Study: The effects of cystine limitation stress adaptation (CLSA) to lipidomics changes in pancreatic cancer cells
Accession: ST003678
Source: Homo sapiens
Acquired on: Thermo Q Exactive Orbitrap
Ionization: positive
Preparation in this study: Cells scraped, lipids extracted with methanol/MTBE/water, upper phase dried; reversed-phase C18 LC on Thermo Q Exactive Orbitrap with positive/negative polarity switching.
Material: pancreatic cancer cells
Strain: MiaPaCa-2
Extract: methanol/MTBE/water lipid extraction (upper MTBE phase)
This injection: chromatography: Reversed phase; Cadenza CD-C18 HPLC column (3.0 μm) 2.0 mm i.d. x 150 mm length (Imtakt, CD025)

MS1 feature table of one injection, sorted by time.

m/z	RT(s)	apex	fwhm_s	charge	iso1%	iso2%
572.372	268	3.8e5	17	-	-	-
263.158	270	5.0e5	10	-	-	-
399.358	270	4.8e5	12	-	-	-
384.275	270	4.8e5	27	-	-	-
321.207	270	4.0e5	10	-	-	-
361.242	273	5.6e5	60	-	-	-
258.170	273	4.2e5	81	-	-	-
487.419	273	3.5e5	14	-	-	-
637.304	275	3.6e6	21	1	35	5
972.982	275	6.4e5	6	-	-	-
695.359	275	6.3e5	19	-	-	-
437.258	275	5.6e5	51	-	-	-
240.232	275	4.0e5	38	-	-	-
752.441	275	3.8e5	12	-	-	-
512.416	275	3.7e5	10	-	-	-
724.410	278	5.6e6	21	1	47	-
710.395	278	4.6e6	21	1	40	8
530.324	278	1.9e6	15	1	30	-
402.322	278	1.7e6	18	-	-	-
654.834	278	1.1e6	15	-	-	-
659.287	278	6.9e5	21	-	-	-
1375.726	278	5.9e5	16	-	-	-
1014.525	278	4.7e5	12	2	102	-
1290.629	279	8.6e5	16	1	78	-
256.154	279	5.8e5	18	-	-	-
608.364	279	3.8e5	13	-	-	-
308.170	281	5.2e5	31	-	-	-
381.231	281	4.5e5	81	-	-	-
270.206	281	3.5e5	16	-	-	-
524.361	281	3.4e5	10	-	-	-
408.324	283	2.3e6	19	1	28	-
740.433	283	1.9e6	21	1	24	-
385.343	283	4.6e5	13	-	-	-
289.184	283	3.4e5	15	-	-	-
682.363	286	3.7e6	10	1	40	-
726.417	286	7.7e5	19	-	-	-
424.363	286	5.9e5	13	-	-	-
454.293	286	3.7e5	11	-	-	-
420.311	289	2.6e6	17	1	33	-
518.320	289	9.8e5	11	-	-	-
480.281	289	5.2e5	31	-	-	-
338.181	289	4.6e5	78	-	-	-
270.315	291	4.0e6	18	1	24	-
269.100	291	1.4e6	13	-	-	-
372.347	291	1.2e6	18	1	23	-
350.217	291	1.1e6	49	-	-	-
330.191	291	6.8e5	252	-	-	-
438.270	291	4.9e5	85	-	-	-
324.290	291	4.7e5	9	-	-	-
436.306	291	3.9e5	53	-	-	-
258.134	291	3.5e5	33	-	-	-
327.141	291	3.3e5	73	-	-	-
337.205	291	3.3e5	21	-	-	-
480.308	294	1.5e6	19	-	-	-
356.316	294	7.4e5	28	-	-	-
256.300	294	6.9e5	16	-	-	-
380.337	294	5.6e5	11	-	-	-
168.138	294	3.6e5	37	-	-	-
434.339	297	5.6e6	22	1	24	-
413.382	297	7.2e5	23	-	-	-
405.304	297	6.2e5	16	-	-	-
211.097	297	4.5e5	19	-	-	-
352.321	297	4.0e5	23	-	-	-
159.194	297	3.4e5	20	-	-	-
325.237	297	3.3e5	13	-	-	-
420.332	299	3.0e6	19	1	25	-
311.258	299	3.0e6	43	1	23	-
411.358	299	1.8e6	16	1	31	-
388.306	299	1.1e6	27	-	-	-
336.311	299	8.5e5	13	-	-	-
332.331	302	3.3e6	11	-	-	-
182.985	302	2.1e6	16	-	-	-
184.986	302	8.7e5	8	-	-	-
390.212	302	7.8e5	129	-	-	-
488.359	302	7.3e5	18	-	-	-
444.332	302	5.9e5	29	-	-	-
400.306	302	3.6e5	55	-	-	-
195.138	302	3.5e5	121	-	-	-
416.337	302	3.5e5	29	-	-	-
412.379	305	2.3e6	43	-	-	-
370.332	305	1.2e6	41	-	-	-
398.363	305	1.1e6	47	-	-	-
328.285	305	9.7e5	46	1	33	-
384.347	305	9.4e5	40	-	-	-
286.311	305	8.9e5	20	-	-	-
504.426	305	7.5e5	16	-	-	-
488.431	305	6.9e5	18	-	-	-
502.338	305	6.7e5	24	-	-	-
275.258	305	4.9e5	13	-	-	-
474.416	305	4.5e5	18	-	-	-
292.212	305	3.6e5	15	-	-	-
454.293	308	1.3e6	13	-	-	-
292.285	308	1.2e6	15	-	-	-
406.368	308	4.4e5	13	-	-	-
376.379	308	4.3e5	11	-	-	-
271.227	308	3.9e5	17	-	-	-
305.248	308	3.6e5	13	-	-	-
288.144	308	3.3e5	37	-	-	-
404.337	310	7.3e5	17	-	-	-
430.353	310	4.1e5	21	-	-	-
